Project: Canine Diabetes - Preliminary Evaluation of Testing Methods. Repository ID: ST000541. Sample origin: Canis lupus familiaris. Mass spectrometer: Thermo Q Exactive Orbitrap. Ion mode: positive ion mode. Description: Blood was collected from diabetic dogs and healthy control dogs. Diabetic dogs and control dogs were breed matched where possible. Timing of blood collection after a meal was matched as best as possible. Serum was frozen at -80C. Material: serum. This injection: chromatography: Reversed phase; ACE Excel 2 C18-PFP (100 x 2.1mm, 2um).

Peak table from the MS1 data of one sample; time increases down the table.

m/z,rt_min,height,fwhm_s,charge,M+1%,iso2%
79.5195,3.34,1.9e5,155,-,-,-
107.0486,3.35,3.5e5,4,-,-,-
142.0954,3.35,3.3e5,4,-,-,-
226.0449,3.35,2.1e5,4,-,-,-
168.0628,3.37,2.5e5,4,-,-,-
182.0118,3.39,1.7e5,1,-,-,-
160.1077,3.40,4.3e5,6,1,8,-
146.0809,3.41,3.2e5,8,-,-,-
229.1177,3.51,6.2e5,5,1,12,-
148.0965,3.51,2.4e5,5,-,-,-
181.0525,3.53,4.7e5,8,-,-,-
151.0421,3.53,2.4e5,5,-,-,-
186.1121,3.54,2.0e5,5,-,-,-
282.1190,3.58,6.0e5,5,1,13,-
136.9530,3.59,1.0e6,260,-,-,-
105.0032,3.61,2.6e5,130,-,-,-
192.1591,3.68,2.0e5,8,1,10,-
204.1338,3.72,1.4e6,5,-,-,-
144.0653,3.77,7.7e5,6,1,7,-
221.0915,3.78,6.2e5,5,1,11,-
164.9478,3.78,2.2e5,187,-,-,-
204.1338,3.92,3.7e5,6,1,9,-
159.0761,3.94,1.9e5,5,-,-,-
176.0736,3.99,2.5e5,6,-,-,-
152.9971,3.99,2.4e5,188,-,-,-
127.0388,4.02,2.3e5,207,-,-,-
148.0965,4.02,4.0e5,6,1,6,-
141.0519,4.02,3.7e5,5,1,5,-
126.0660,4.12,2.3e5,5,-,-,-
262.0373,4.18,1.9e5,8,1,12,-
173.0781,4.22,6.1e5,6,1,7,-
151.0962,4.22,2.4e5,6,-,-,-
203.1385,4.36,1.7e5,6,1,10,-
125.0024,4.37,2.8e5,188,-,-,-
99.0033,4.39,3.8e5,191,-,-,-
85.0284,4.61,2.1e5,188,-,-,-
226.1044,4.61,1.8e5,8,-,-,-
115.0390,4.66,3.6e5,8,-,-,-
151.0612,4.66,5.0e5,7,1,6,-
173.0430,4.66,5.1e5,7,1,7,-
255.1332,4.72,2.2e5,8,-,-,-
97.0076,4.81,1.7e5,187,-,-,-
144.0652,4.81,3.3e5,9,1,8,-
120.9807,4.84,1.3e6,187,-,-,-
100.1119,4.85,2.8e5,7,-,-,-
145.1332,4.97,2.3e5,15,-,-,-
134.9866,4.98,2.6e5,258,-,-,-
116.9661,4.99,5.7e5,200,-,-,-
101.0790,4.99,3.3e5,15,1,5,-
126.9980,5.00,4.4e5,203,-,-,-
105.0032,5.00,3.0e5,119,-,-,-
140.0816,5.00,2.3e5,7,-,-,-
160.0965,5.01,1.3e6,9,1,7,-
182.0784,5.02,1.8e5,9,1,8,-
130.9651,5.12,9.4e5,198,-,-,-
185.0917,5.13,1.6e5,7,1,9,-
148.9756,5.16,1.3e6,186,-,-,-
162.1121,5.24,4.0e5,7,1,8,-
83.0216,5.28,4.4e5,140,-,-,-
166.9860,5.30,2.8e5,179,-,-,-
121.0719,5.42,1.8e5,151,-,-,-
244.1285,5.45,1.8e5,7,1,12,-
156.0418,5.46,1.8e5,199,-,-,-
222.0789,5.58,1.2e6,8,-,-,-
151.0298,5.58,1.8e5,8,-,-,-
128.0191,5.58,4.9e5,278,-,-,-
130.0497,5.58,4.2e5,8,1,7,-
160.0350,5.58,2.3e5,8,-,-,-
244.0607,5.58,1.8e5,8,1,9,-
152.0703,5.61,3.8e5,7,-,-,-
136.0612,5.63,4.7e5,6,1,5,-
290.0851,5.63,6.4e5,7,1,12,-
199.1073,5.72,2.0e5,6,1,10,-
120.0387,5.74,3.0e5,5,-,-,-
117.5360,5.74,2.6e5,6,-,-,-
129.0440,5.75,3.8e5,5,-,-,-
148.0182,5.79,1.8e5,227,-,-,-
150.0139,5.81,6.0e5,77,-,-,-
122.0191,5.81,5.6e5,226,-,-,-
130.0497,5.82,4.3e5,5,1,7,-
151.0298,5.82,3.4e5,5,2,13,-
160.0351,5.83,3.5e5,5,2,12,-
244.0607,5.83,2.6e5,5,1,10,-
180.9893,5.84,1.8e5,65,-,-,-
247.1281,5.86,4.1e5,4,1,12,-
140.1431,5.90,3.3e5,4,-,-,-
431.3866,5.90,7.6e5,5,1,28,31
157.1696,5.90,7.4e5,4,1,10,-
130.0078,5.90,3.3e5,81,-,-,-
128.6408,5.90,2.1e5,4,-,-,-
171.1124,5.91,2.4e5,2,1,12,-
151.6253,5.94,4.2e5,3,2,20,-
129.0440,5.95,3.4e5,5,-,-,-
183.9883,5.95,1.7e5,43,-,-,-
189.1229,5.97,2.2e5,3,1,9,-
174.1233,6.00,1.4e6,3,1,7,-
89.5067,6.04,2.2e5,10,-,-,-
90.0551,6.07,4.1e5,50,-,-,-
332.2484,6.09,2.7e5,3,1,14,-
101.5275,6.09,2.2e5,61,-,-,-
559.1500,6.09,7.1e5,2,1,26,6
174.5341,6.09,6.1e5,2,2,14,-
138.0427,6.09,3.8e5,2,-,-,-
307.0430,6.09,1.9e5,3,-,-,-
133.0494,6.09,1.8e5,2,-,-,-
163.0261,6.09,4.1e5,2,2,12,-
537.1681,6.09,3.1e5,2,1,25,-
353.0394,6.09,2.1e5,2,1,12,-
314.1448,6.09,1.9e5,2,1,13,-
328.1242,6.10,2.6e5,2,1,15,-
408.1466,6.10,2.2e5,2,1,21,-
157.0832,6.11,5.0e5,3,1,6,-
256.0970,6.12,1.7e5,3,-,-,-
130.0497,6.12,1.2e6,3,1,5,-
92.5222,6.14,4.6e5,35,-,-,-
198.0757,6.15,1.8e5,3,1,11,-
122.5470,6.16,2.2e5,7,-,-,-
171.1124,6.18,4.8e5,4,1,8,-
144.1017,6.18,2.1e5,4,-,-,-
217.1906,6.18,2.1e5,2,1,12,-
125.0596,6.19,1.8e5,3,-,-,-
82.5371,6.20,6.4e5,30,-,-,-
241.1540,6.20,8.4e5,6,1,11,-
146.1172,6.20,2.1e5,3,-,-,-
279.1002,6.20,1.8e5,3,-,-,-
89.5067,6.21,3.7e5,9,-,-,-
156.1379,6.21,4.4e5,3,-,-,-
100.0327,6.21,6.0e5,88,-,-,-
186.9559,6.22,3.2e5,113,-,-,-
89.5067,6.22,5.0e5,2,-,-,-
165.8602,6.22,4.7e5,1,-,-,-
151.0347,6.22,3.3e5,260,-,-,-
132.0034,6.22,3.2e5,112,-,-,-
77.0382,6.23,4.8e5,1,-,-,-
166.3092,6.23,4.8e5,2,-,-,-
322.0541,6.23,3.3e5,2,-,-,-
84.0637,6.23,3.4e5,2,-,-,-
165.8658,6.23,2.9e5,2,-,-,-
150.0632,6.23,2.3e5,3,-,-,-
104.0616,6.23,2.3e5,3,-,-,-
250.0379,6.24,8.2e5,3,1,13,-
158.0026,6.24,6.5e5,77,-,-,-
77.0382,6.24,6.0e5,2,1,5,-
369.1106,6.24,1.8e5,2,-,-,-
70.0125,6.24,1.2e6,127,-,-,-
102.1276,6.24,6.6e5,11,-,-,-
91.0535,6.24,4.2e5,3,-,-,-
210.0505,6.24,2.9e5,3,-,-,-
79.0539,6.24,2.8e5,2,-,-,-
131.0812,6.24,2.6e5,22,-,-,-
148.0755,6.24,2.0e5,2,-,-,-
171.1023,6.24,1.1e6,3,-,-,-
107.0488,6.24,7.5e5,3,1,5,-
82.0222,6.24,2.1e5,10,-,-,-
121.0773,6.24,2.0e5,3,-,-,-
190.0853,6.24,1.8e5,3,-,-,-
91.5238,6.24,1.7e5,2,-,-,-
125.0975,6.25,1.6e5,2,-,-,-
84.0637,6.25,3.5e5,3,-,-,-
158.9610,6.26,1.1e6,185,-,-,-
172.9561,6.27,2.2e5,105,-,-,-
118.1226,6.27,4.7e5,5,-,-,-
166.1452,6.28,3.3e5,1,-,-,-
132.0204,6.29,4.6e5,3,-,-,-
125.0232,6.29,3.6e5,3,1,11,-
120.5124,6.30,3.9e5,2,-,-,-
271.0917,6.31,3.2e5,2,1,11,-
293.0736,6.31,2.2e5,2,1,15,-
82.5371,6.34,6.7e5,82,-,-,-
533.1594,6.35,4.6e5,2,1,23,5
257.0989,6.35,3.2e5,2,-,-,-
141.0531,6.35,3.0e5,2,-,-,-
186.0505,6.35,1.7e5,2,-,-,-
395.1528,6.35,2.9e5,2,1,17,-
302.0974,6.35,2.1e5,2,1,11,-
176.9716,6.36,1.9e5,120,-,-,-
161.0917,6.36,2.2e5,3,-,-,-
211.1072,6.38,7.6e5,2,-,-,-
195.0648,6.38,4.5e5,2,1,11,-
123.0803,6.44,3.4e5,9,-,-,-
146.1173,6.45,8.6e5,3,1,9,-
185.6263,6.46,2.5e5,5,-,-,-
136.0755,6.48,1.0e6,2,1,8,-
180.1014,6.48,4.6e5,2,1,11,-
163.0863,6.48,3.1e5,2,1,11,-
120.0439,6.48,2.5e5,2,-,-,-
94.0650,6.48,2.4e5,3,-,-,-
162.9977,6.48,4.3e5,111,-,-,-
231.0733,6.48,3.3e5,2,1,11,-
146.0597,6.48,2.1e5,3,1,10,-
115.0388,6.48,1.8e5,3,-,-,-
74.0235,6.48,1.7e5,2,-,-,-
143.0393,6.49,4.4e5,101,-,-,-
202.1434,6.49,2.8e5,2,1,11,-
77.9985,6.49,1.8e5,10,-,-,-
254.1604,6.51,4.5e5,2,1,11,-
271.0893,6.51,1.7e5,2,-,-,-
140.1067,6.52,1.8e5,9,-,-,-
82.0222,6.53,2.5e5,19,-,-,-
99.5122,6.54,4.4e5,101,-,-,-
89.5067,6.56,6.4e5,18,-,-,-
124.0868,6.57,2.0e5,82,-,-,-
267.0766,6.59,3.5e5,2,1,11,-
245.0948,6.59,2.6e5,2,1,13,-
130.0861,6.60,1.7e5,3,-,-,-
89.5067,6.60,6.6e5,3,-,-,-
282.1177,6.61,2.6e5,2,1,13,-
303.0703,6.61,2.2e5,2,1,14,-
287.0731,6.61,5.7e5,2,1,11,-
171.1124,6.62,1.2e6,3,1,8,-
144.1017,6.62,5.5e5,4,1,6,-
150.0491,6.62,3.5e5,2,2,14,-
119.0491,6.62,3.3e5,2,-,-,-
170.5623,6.62,2.1e5,2,2,21,-
99.0804,6.62,1.9e5,3,-,-,-
242.0993,6.62,1.8e5,2,-,-,-
180.0627,6.63,2.3e5,8,-,-,-
128.0543,6.63,1.8e5,3,-,-,-
139.5440,6.63,1.7e5,7,-,-,-
77.9985,6.63,1.7e5,10,-,-,-
243.1333,6.63,2.5e5,2,1,13,-
276.1435,6.63,1.7e5,2,-,-,-
134.0446,6.63,2.4e5,2,-,-,-
219.7114,6.64,1.1e6,7,2,31,-
240.1799,6.64,8.1e5,2,1,11,-
212.1487,6.64,3.7e5,2,1,8,-
221.0915,6.65,7.5e5,2,1,12,-
99.0138,6.65,3.0e5,95,-,-,-
100.0288,6.66,3.8e5,82,-,-,-
262.1643,6.66,2.1e5,2,-,-,-
211.1071,6.67,2.7e5,2,1,10,-
146.0598,6.67,8.2e5,2,1,12,-
193.0968,6.67,2.8e5,2,1,12,-
137.0456,6.68,2.0e5,2,-,-,-
320.0958,6.69,1.7e5,2,-,-,-
190.1434,6.71,2.5e5,3,1,10,-
206.7078,6.71,1.8e5,10,2,16,-
137.8066,6.71,2.8e5,11,-,-,-
100.1120,6.72,3.2e5,3,1,8,-
298.1139,6.72,2.1e5,3,1,10,-
305.0848,6.72,1.1e6,2,1,12,2
151.0612,6.72,7.2e5,2,1,6,-
283.1030,6.72,6.7e5,2,1,12,-
202.1433,6.72,5.1e5,2,1,10,-
216.1226,6.72,2.1e5,2,1,13,-
227.1020,6.73,5.7e5,3,1,12,-
367.1491,6.73,1.7e5,2,1,20,-
206.2061,6.74,6.6e5,10,-,-,-
146.0809,6.74,3.4e5,3,1,7,-
100.0756,6.74,2.1e5,6,-,-,-
324.1005,6.74,1.7e5,2,1,27,-
133.5441,6.75,2.1e5,2,-,-,-
233.0913,6.75,1.8e5,2,1,19,-
176.0702,6.76,3.5e5,2,1,11,-
170.0808,6.76,2.1e5,2,-,-,-
82.0222,6.77,3.1e5,13,-,-,-
77.9985,6.79,1.7e5,4,-,-,-
189.1229,6.79,3.0e5,2,-,-,-
115.0753,6.80,1.8e5,71,-,-,-
237.0863,6.80,1.4e6,2,1,12,1
286.1026,6.81,3.0e5,2,1,11,-
154.0608,6.81,2.3e5,2,-,-,-
157.0832,6.82,1.1e6,2,1,6,-
138.0911,6.82,1.0e6,2,1,9,-
231.1697,6.82,2.4e5,2,1,11,-
247.1281,6.83,1.2e6,2,1,12,-
82.0221,6.84,3.2e5,4,-,-,-
326.1450,6.84,1.9e5,2,1,14,-
165.1123,6.84,1.8e5,3,-,-,-
79.0178,6.85,8.3e5,36,-,-,-
122.0962,6.87,3.4e5,6,1,9,-
221.0914,6.87,7.7e5,3,1,11,-
382.1697,6.88,4.0e5,2,1,19,-
210.5619,6.88,3.6e5,2,2,17,-
220.1173,6.88,3.4e5,2,1,9,-
251.0767,6.88,8.6e5,2,1,11,-
273.0586,6.88,6.2e5,2,1,10,-
137.0455,6.88,3.5e5,2,-,-,-
210.1119,6.89,2.1e5,10,-,-,-
311.1704,6.89,1.8e5,2,1,18,-
111.0437,6.91,3.6e5,2,1,7,-
212.2059,6.92,4.2e5,11,-,-,-
129.0546,6.92,3.1e5,3,-,-,-
141.8066,6.92,2.2e5,10,3,37,-
173.1282,6.93,1.8e5,2,-,-,-
183.0988,6.94,9.0e5,2,1,8,-
143.1064,6.94,5.5e5,2,1,8,-
165.0542,6.94,5.4e5,2,1,9,-
123.0440,6.94,1.9e5,2,-,-,-
91.5237,6.95,1.7e5,12,-,-,-
77.9985,6.96,1.7e5,2,-,-,-
189.1018,6.96,9.6e5,2,1,13,-
160.0753,6.96,7.4e5,2,1,10,-
231.1333,6.96,4.9e5,2,1,10,-
311.1228,6.97,3.6e5,2,1,16,-
82.0221,6.98,3.8e5,8,-,-,-
181.0716,6.99,6.3e5,2,1,5,-
160.0965,6.99,7.0e5,2,1,8,-
178.5730,7.00,2.2e5,2,2,16,-
231.1697,7.00,1.9e5,2,1,10,-
263.0842,7.00,7.7e5,2,1,15,6
144.1016,7.00,1.7e5,3,-,-,-
178.1222,7.02,4.6e5,11,-,-,-
88.0232,7.02,3.1e5,14,-,-,-
171.1124,7.02,6.0e5,2,1,8,-
134.0443,7.02,1.7e5,2,-,-,-
183.0624,7.02,1.9e5,2,-,-,-
146.0595,7.03,3.0e5,2,-,-,-
312.1293,7.04,8.1e5,2,1,12,-
334.1113,7.04,2.1e5,2,1,13,75
77.9985,7.04,1.6e5,8,-,-,-
134.0360,7.04,6.2e5,2,-,-,-
129.0546,7.04,3.3e5,2,-,-,-
111.0436,7.04,2.5e5,2,-,-,-
122.5281,7.04,1.7e5,2,-,-,-
261.1302,7.06,1.2e6,2,1,11,2
256.1747,7.06,1.0e6,2,1,12,-
284.2060,7.06,3.7e5,2,1,16,-
208.1327,7.06,1.8e5,4,-,-,-
304.1495,7.07,2.1e5,2,1,16,-
136.0728,7.07,1.9e5,3,-,-,-
182.0807,7.07,3.2e5,2,1,9,-
223.1070,7.07,2.2e5,2,-,-,-
165.5414,7.08,4.1e5,2,2,18,-
154.0335,7.08,2.4e5,2,2,16,-
145.0284,7.08,2.3e5,2,-,-,-
171.1124,7.08,2.2e5,2,1,10,-
113.0596,7.09,7.0e5,2,1,4,-
126.0386,7.09,2.9e5,2,-,-,-
140.5518,7.10,3.1e5,2,-,-,-
142.0861,7.10,2.6e5,2,1,8,-
229.1177,7.11,2.5e5,2,-,-,-
172.0964,7.12,3.7e5,2,1,8,-
82.0221,7.12,3.8e5,7,-,-,-
194.0784,7.12,3.5e5,2,1,8,-
156.1017,7.12,1.7e5,2,1,6,-
145.0349,7.13,1.2e6,195,-,-,-
247.1282,7.13,1.1e6,2,1,11,2
161.0628,7.13,5.9e5,2,1,8,6
178.0894,7.13,4.9e5,2,1,9,5
158.0961,7.15,3.4e5,5,1,14,-
154.0972,7.15,2.0e5,2,-,-,-
261.1437,7.16,5.9e5,2,1,12,-
302.1953,7.16,1.7e5,2,-,-,-
82.0221,7.17,4.0e5,2,-,-,-
237.1227,7.17,6.2e5,2,1,14,-
227.1384,7.18,2.3e5,2,-,-,-
212.1389,7.18,1.8e5,2,-,-,-
249.1204,7.18,1.8e5,2,1,14,-
236.0945,7.18,1.1e6,2,1,10,4
130.0497,7.18,2.1e5,2,-,-,-
178.5508,7.18,2.1e5,2,2,18,-
231.1698,7.19,5.8e5,2,1,13,-
158.0376,7.19,2.1e5,2,-,-,-
247.1282,7.21,3.3e5,2,1,12,-
82.0221,7.22,4.6e5,11,-,-,-
160.0753,7.22,2.3e5,2,1,12,-
203.0909,7.23,1.8e5,2,-,-,-
89.5067,7.23,9.7e5,40,-,-,-
181.0831,7.23,3.6e5,2,1,8,-
141.0907,7.23,2.8e5,3,1,10,-
249.1567,7.23,2.5e5,3,1,16,-
227.1748,7.24,3.1e5,3,-,-,-
172.0423,7.25,1.8e5,2,-,-,-
173.0298,7.25,4.7e5,199,-,-,-
298.0049,7.25,1.7e5,2,1,12,-
144.0805,7.26,3.6e5,2,1,12,-
192.0686,7.26,2.4e5,2,-,-,-
97.5144,7.27,3.3e5,94,-,-,-
83.5169,7.28,1.7e5,4,-,-,-
171.1123,7.29,4.2e5,2,1,8,-
158.1173,7.29,4.0e5,2,1,9,-
144.9819,7.29,5.7e5,23,1,5,-
244.1537,7.29,2.4e5,2,1,12,-
146.9801,7.31,2.6e5,22,-,-,-
127.0387,7.31,2.4e5,2,-,-,-
89.5067,7.32,1.0e6,5,-,-,-
305.1563,7.32,7.8e5,2,1,13,-
283.1744,7.32,6.3e5,2,1,12,-
328.2321,7.32,1.9e5,2,1,14,-
161.0644,7.32,1.7e5,2,-,-,-
223.0936,7.33,1.8e5,2,-,-,-
192.1378,7.34,5.8e5,3,1,14,-
160.0753,7.35,1.9e5,2,1,12,-
232.1537,7.36,7.9e5,2,1,13,-
225.1093,7.36,2.0e5,12,1,13,-
172.0962,7.37,2.5e5,2,-,-,-
102.0607,7.37,1.8e5,33,-,-,-
82.0220,7.38,4.3e5,1,-,-,-
77.9985,7.39,1.8e5,3,-,-,-
83.5168,7.39,1.6e5,2,-,-,-
258.1693,7.41,4.5e5,2,1,15,-
367.1490,7.41,3.2e5,2,1,22,-
180.5194,7.42,5.6e5,2,2,17,-
82.0221,7.42,4.4e5,4,-,-,-
188.1276,7.42,3.1e5,2,1,9,-
195.1122,7.42,1.7e5,2,-,-,-
143.0727,7.42,1.4e6,2,1,7,-
144.0806,7.42,1.2e6,3,1,11,-
262.0137,7.42,6.0e5,2,1,10,6
